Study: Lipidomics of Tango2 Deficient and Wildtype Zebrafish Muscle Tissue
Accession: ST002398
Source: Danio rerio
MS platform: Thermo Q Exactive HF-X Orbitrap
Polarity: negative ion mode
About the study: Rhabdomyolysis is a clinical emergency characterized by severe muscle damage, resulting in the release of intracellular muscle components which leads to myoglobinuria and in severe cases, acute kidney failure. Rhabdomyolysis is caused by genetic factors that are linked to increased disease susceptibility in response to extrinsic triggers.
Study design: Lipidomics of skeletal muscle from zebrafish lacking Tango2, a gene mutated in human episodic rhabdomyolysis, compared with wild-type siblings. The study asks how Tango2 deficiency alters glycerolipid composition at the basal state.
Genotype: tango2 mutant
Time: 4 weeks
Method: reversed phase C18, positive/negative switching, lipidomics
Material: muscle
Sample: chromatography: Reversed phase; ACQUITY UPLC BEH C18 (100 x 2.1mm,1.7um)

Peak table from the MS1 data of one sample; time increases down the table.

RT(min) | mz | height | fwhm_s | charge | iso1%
0.15 | 863.5309 | 1.3e6 | 20 | - | -
0.15 | 862.5283 | 3.9e5 | 45 | - | -
0.17 | 862.6350 | 9.4e5 | 20 | - | -
0.17 | 222.8419 | 2.4e5 | 22 | - | -
0.17 | 320.9959 | 1.7e5 | 13 | - | -
0.24 | 249.9777 | 1.7e5 | 9 | - | -
0.27 | 862.5839 | 8.7e5 | 20 | 1 | 46
0.32 | 226.9710 | 2.5e5 | 22 | - | -
0.36 | 387.0241 | 2.9e5 | 46 | - | -
0.39 | 864.5290 | 4.6e5 | 20 | - | -
0.39 | 863.6348 | 2.8e5 | 17 | - | -
0.46 | 267.8479 | 2.5e5 | 30 | - | -
0.46 | 315.8334 | 1.6e5 | 17 | - | -
0.48 | 1265.9862 | 2.6e5 | 17 | - | -
0.48 | 420.9902 | 2.0e5 | 40 | - | -
0.51 | 863.5161 | 1.1e6 | 9 | - | -
0.51 | 920.1651 | 3.1e5 | 17 | - | -
0.51 | 867.0819 | 2.3e5 | 11 | - | -
0.53 | 560.0421 | 3.2e5 | 37 | - | -
0.53 | 374.2449 | 2.8e5 | 50 | - | -
0.53 | 861.5984 | 2.4e5 | 30 | - | -
0.56 | 411.0055 | 2.7e5 | 54 | - | -
0.56 | 225.8970 | 2.2e5 | 11 | - | -
0.56 | 612.0396 | 1.7e5 | 26 | - | -
0.58 | 220.8450 | 2.9e5 | 26 | - | -
0.58 | 680.0284 | 2.7e5 | 33 | - | -
0.58 | 405.0151 | 2.1e5 | 20 | - | -
0.60 | 1865.9463 | 1.9e5 | 16 | - | -
0.65 | 862.6334 | 8.8e5 | 11 | - | -
0.65 | 266.1513 | 2.7e5 | 56 | - | -
0.65 | 218.9468 | 2.4e5 | 9 | - | -
0.70 | 1466.9764 | 3.0e5 | 36 | - | -
0.70 | 539.0309 | 2.5e5 | 29 | - | -
0.70 | 813.0726 | 2.5e5 | 20 | - | -
0.70 | 249.9779 | 2.3e5 | 34 | - | -
0.75 | 862.5838 | 8.4e5 | 11 | - | -
0.75 | 415.0167 | 1.8e5 | 22 | - | -
0.77 | 332.9960 | 1.7e5 | 12 | - | -
0.80 | 431.0117 | 3.0e5 | 36 | - | -
0.80 | 201.8345 | 2.6e5 | 39 | - | -
